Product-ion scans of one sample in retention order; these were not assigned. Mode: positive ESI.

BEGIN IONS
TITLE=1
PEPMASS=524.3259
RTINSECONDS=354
101.0726 8
125.0967 9
126.0433 7
141.0664 7
210.1159 8
225.1465 6
253.1066 7
254.1387 7
286.9913 8
292.0862 8
307.2601 20
339.2767 8
457.4937 7
508.0473 7
521.3198 14
521.8180 13
522.4854 8
524.3227 100
END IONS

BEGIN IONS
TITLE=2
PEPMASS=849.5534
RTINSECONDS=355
89.0598 5
136.0417 4
161.1286 4
195.0979 4
307.2611 6
385.1938 5
417.2269 5
437.2126 4
519.7947 7
519.8925 4
551.3253 6
615.0042 4
720.3682 6
736.4510 5
775.5479 4
828.6336 4
846.5830 5
849.5500 100
END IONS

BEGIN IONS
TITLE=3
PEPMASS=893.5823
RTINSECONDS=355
162.9425 3
169.0892 3
233.0756 3
269.2243 3
295.0906 3
429.0764 3
527.8240 3
555.3246 4
563.2004 3
644.2028 5
732.9396 3
867.0356 3
873.2994 4
889.6169 3
890.6375 3
891.4690 3
891.5590 4
893.5815 100
END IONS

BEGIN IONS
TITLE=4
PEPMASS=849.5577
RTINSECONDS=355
116.0844 5
178.1615 3
307.2686 6
309.1689 4
318.1862 4
369.1795 4
435.0623 4
441.3275 4
551.3127 6
581.0451 5
682.5491 4
709.8065 4
829.1891 4
845.6133 6
847.4229 4
847.5043 4
847.5650 5
849.5591 100
END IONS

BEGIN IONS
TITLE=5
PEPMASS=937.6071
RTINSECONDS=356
255.0517 5
265.0608 5
307.2586 7
325.3243 5
335.1287 6
429.2421 6
482.1541 5
489.2845 6
506.0765 6
535.2219 6
633.2786 5
645.1281 7
650.6735 7
663.1702 6
725.4279 6
779.0575 7
798.0208 5
937.6049 100
END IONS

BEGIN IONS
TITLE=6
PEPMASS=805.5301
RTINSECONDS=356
124.0723 10
241.0692 6
257.0613 6
265.0511 6
307.2676 9
352.1931 6
363.1555 7
385.1825 6
389.0292 6
455.6615 8
566.8718 9
579.0403 6
644.0154 6
691.3904 10
747.2980 6
761.3644 6
793.4825 6
805.5256 100
END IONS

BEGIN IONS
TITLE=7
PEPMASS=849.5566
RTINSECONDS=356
154.9340 6
184.0721 10
241.0344 7
241.1590 5
295.9841 5
337.2244 9
348.0805 6
375.0587 5
461.0969 7
518.9802 8
521.3527 6
562.2725 7
612.6784 6
666.8044 6
706.9984 6
801.0491 7
827.4348 7
849.5519 100
END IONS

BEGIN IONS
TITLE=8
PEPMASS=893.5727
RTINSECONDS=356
117.0883 8
123.0625 7
175.0916 6
271.0174 8
300.9055 6
307.2415 6
334.1463 10
350.6723 8
375.9170 6
391.1065 6
399.2435 7
419.2006 7
572.2784 6
746.4304 6
777.8246 6
816.0988 7
870.9236 6
893.5787 100
END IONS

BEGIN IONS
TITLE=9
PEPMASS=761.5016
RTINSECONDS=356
201.1258 6
228.1248 6
272.1947 8
293.1968 8
345.0306 8
365.1708 6
379.2654 6
477.6624 8
483.3414 8
483.3709 7
499.2686 7
545.2580 6
566.2731 7
577.5083 8
671.0785 7
710.4259 9
754.2382 6
761.5024 100
END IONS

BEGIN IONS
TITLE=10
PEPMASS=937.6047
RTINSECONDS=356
236.9304 9
336.8743 10
344.2356 9
418.1964 8
559.2657 8
646.1935 9
657.1950 9
661.7452 10
753.4507 8
769.8080 10
802.6702 14
810.4842 9
849.0884 9
881.2363 8
892.8904 8
900.9559 9
934.5083 8
937.6035 100
END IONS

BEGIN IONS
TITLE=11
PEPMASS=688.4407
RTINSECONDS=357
133.0829 26
137.0634 26
177.1161 29
179.1384 25
214.1358 27
221.1477 38
254.1465 29
339.6652 32
385.1806 40
387.1681 38
427.3444 27
495.9252 29
538.2565 29
605.9938 28
621.0163 29
685.4263 84
685.9625 49
686.4652 100
END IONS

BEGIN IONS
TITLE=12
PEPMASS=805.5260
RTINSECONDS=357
187.0535 7
275.1692 5
285.1566 4
299.1990 4
335.7603 4
385.1877 4
433.2637 6
460.1006 5
482.2601 5
644.0092 11
751.3926 5
762.4457 4
781.0234 5
803.3901 6
803.4430 7
803.4866 5
803.9777 5
805.5273 100
END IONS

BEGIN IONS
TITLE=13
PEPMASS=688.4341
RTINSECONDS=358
99.0852 7
182.0147 7
221.1443 7
225.1608 8
373.2154 9
384.2325 7
423.2846 8
441.2811 8
537.1159 7
541.1021 8
603.1136 8
607.3943 9
617.3160 7
644.0383 8
677.4269 8
685.9360 13
686.4639 15
688.4341 100
END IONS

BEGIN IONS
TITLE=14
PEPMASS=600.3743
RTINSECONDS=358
89.0594 32
99.1199 34
161.1274 32
181.0040 43
183.0288 35
241.2158 35
302.9980 32
320.1970 45
490.0474 34
526.7009 32
528.7814 33
544.3583 32
574.0479 38
577.2063 37
597.3687 70
597.8872 41
598.3901 100
598.6961 61
END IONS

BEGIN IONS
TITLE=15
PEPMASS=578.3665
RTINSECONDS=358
113.0993 7
219.1379 7
244.1579 10
257.0681 8
265.1503 10
291.2207 8
325.3256 10
360.2421 8
379.1666 9
422.7180 8
430.2031 9
433.1834 8
471.1013 11
543.0057 11
551.3487 8
559.6158 9
575.8582 17
578.3593 100
END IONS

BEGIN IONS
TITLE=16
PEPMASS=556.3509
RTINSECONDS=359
85.1025 7
89.0709 6
146.9806 6
147.0736 7
155.0974 6
177.1222 10
241.1138 8
243.1251 7
249.0302 6
265.8215 6
266.1801 7
296.0635 7
298.1508 6
392.0869 8
466.9919 8
533.2896 7
545.3576 13
556.3525 100
END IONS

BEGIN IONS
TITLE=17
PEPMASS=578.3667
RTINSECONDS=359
89.0584 8
124.0816 6
133.0829 11
157.0884 6
177.1126 8
179.1216 7
200.1220 5
227.1972 7
265.1563 8
297.2781 7
309.1791 6
330.6909 5
549.6866 7
567.3798 6
575.3498 8
575.5234 5
576.3810 13
578.3693 100
END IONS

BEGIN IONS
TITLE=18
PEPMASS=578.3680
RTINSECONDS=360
133.0855 8
139.0806 4
177.1068 6
178.1277 4
199.1292 4
221.1369 4
243.1493 7
287.6852 4
341.0818 4
349.2514 4
497.2307 4
508.5404 4
565.3241 4
567.3668 4
575.3377 5
575.8949 8
576.3832 5
578.3639 100
END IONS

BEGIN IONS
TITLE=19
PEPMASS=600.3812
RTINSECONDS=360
87.0443 9
155.0988 5
183.1077 5
221.1333 14
252.1146 5
336.1267 6
363.2788 5
455.2218 5
484.1976 7
494.2936 5
543.3515 6
559.3299 6
597.3320 7
597.3662 12
597.8983 7
597.9302 8
598.4109 7
600.3734 100
END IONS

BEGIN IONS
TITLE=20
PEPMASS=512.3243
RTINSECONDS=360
133.0734 6
133.0894 7
155.0966 6
179.0249 7
199.1273 10
209.0483 8
233.1739 7
327.2525 6
344.9534 6
415.1820 9
417.7416 6
429.3191 9
433.2694 8
467.7535 8
509.3272 22
509.8256 8
510.6576 8
512.3243 100
END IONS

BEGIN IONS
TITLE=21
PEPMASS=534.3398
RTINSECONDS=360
89.0605 7
133.0847 9
155.0988 5
177.1151 15
188.0963 4
217.0934 4
219.1421 4
254.1403 7
255.0298 4
316.2424 6
440.2706 5
453.3325 4
497.8431 4
502.4081 4
531.3348 10
531.8403 9
532.3749 6
534.3428 100
END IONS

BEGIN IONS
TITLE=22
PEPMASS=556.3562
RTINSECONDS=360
86.1045 5
123.0401 5
124.0812 6
199.1209 5
225.1064 6
247.0859 5
254.1384 7
272.1876 6
282.0926 5
318.8655 6
435.2269 6
475.1524 5
510.0447 6
545.8646 5
548.1590 7
553.8541 7
554.3831 8
556.3501 100
END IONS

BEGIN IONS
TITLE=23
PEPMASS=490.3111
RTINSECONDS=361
80.0543 7
102.0637 6
117.0886 5
131.0679 5
133.0868 11
156.0976 6
166.0875 5
177.0969 6
177.1181 6
251.0132 5
287.1347 5
357.1786 7
367.9289 6
385.2464 5
453.2719 7
471.9272 10
487.3154 12
490.3101 100
END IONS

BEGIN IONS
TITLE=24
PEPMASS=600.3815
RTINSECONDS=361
86.1074 7
89.0574 7
90.9769 6
97.1003 6
133.0900 11
163.0325 9
210.1171 6
446.2875 6
475.7301 6
557.9186 6
562.4109 6
571.3957 7
589.3903 6
597.3710 14
597.8936 17
598.4114 13
598.7013 10
600.3774 100
END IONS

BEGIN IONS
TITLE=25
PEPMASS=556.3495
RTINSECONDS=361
85.1010 4
89.0614 3
91.0752 3
102.0704 4
133.0856 8
177.1082 8
179.0708 4
218.0841 4
329.0669 4
368.1000 4
452.2376 4
477.3060 5
535.3079 4
537.3449 4
548.6682 4
554.3580 7
554.6726 6
556.3494 100
END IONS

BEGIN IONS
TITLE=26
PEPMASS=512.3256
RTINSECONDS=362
89.0606 6
124.0762 5
133.0893 13
164.0940 6
178.1159 7
199.1286 6
227.1980 12
238.9667 6
243.1521 11
263.2373 5
265.1884 6
369.0958 6
433.1949 7
435.7085 6
490.2445 7
509.3141 9
510.4473 6
512.3212 100
END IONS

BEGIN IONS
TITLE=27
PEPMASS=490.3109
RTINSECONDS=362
133.0870 21
144.0691 6
155.0993 7
177.1120 24
208.1326 6
210.1147 6
254.1343 7
351.1938 7
383.9066 7
442.2006 7
442.9205 7
468.1312 7
469.1202 6
487.3078 7
487.3363 10
487.8132 13
488.3146 10
490.3139 100
END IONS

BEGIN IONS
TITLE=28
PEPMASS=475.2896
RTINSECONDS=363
177.1111 12
183.1732 5
188.1086 5
221.1400 9
227.1995 36
228.2008 12
231.1390 5
379.1555 5
446.2874 5
449.1491 5
457.7307 5
457.9320 7
472.1735 7
472.2802 9
472.3378 7
472.7802 14
473.3284 16
475.2907 100
END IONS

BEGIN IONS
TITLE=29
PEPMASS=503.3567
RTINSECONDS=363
159.0078 4
177.1137 6
186.1224 4
239.1431 5
254.1248 5
272.1975 4
276.9998 4
397.1737 7
415.1408 4
415.1783 14
433.1929 19
434.1989 6
451.1984 20
452.2039 9
456.1998 8
457.2116 6
501.3350 8
503.3584 100
END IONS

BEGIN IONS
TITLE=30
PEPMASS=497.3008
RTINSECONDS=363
80.0556 10
95.0901 10
131.0791 15
133.0906 11
155.0994 12
177.1154 11
187.0743 10
227.2003 42
277.0001 14
290.1313 10
333.1814 17
343.3268 10
451.1992 11
461.6915 10
487.1497 10
494.2963 10
495.3408 16
497.3039 100
END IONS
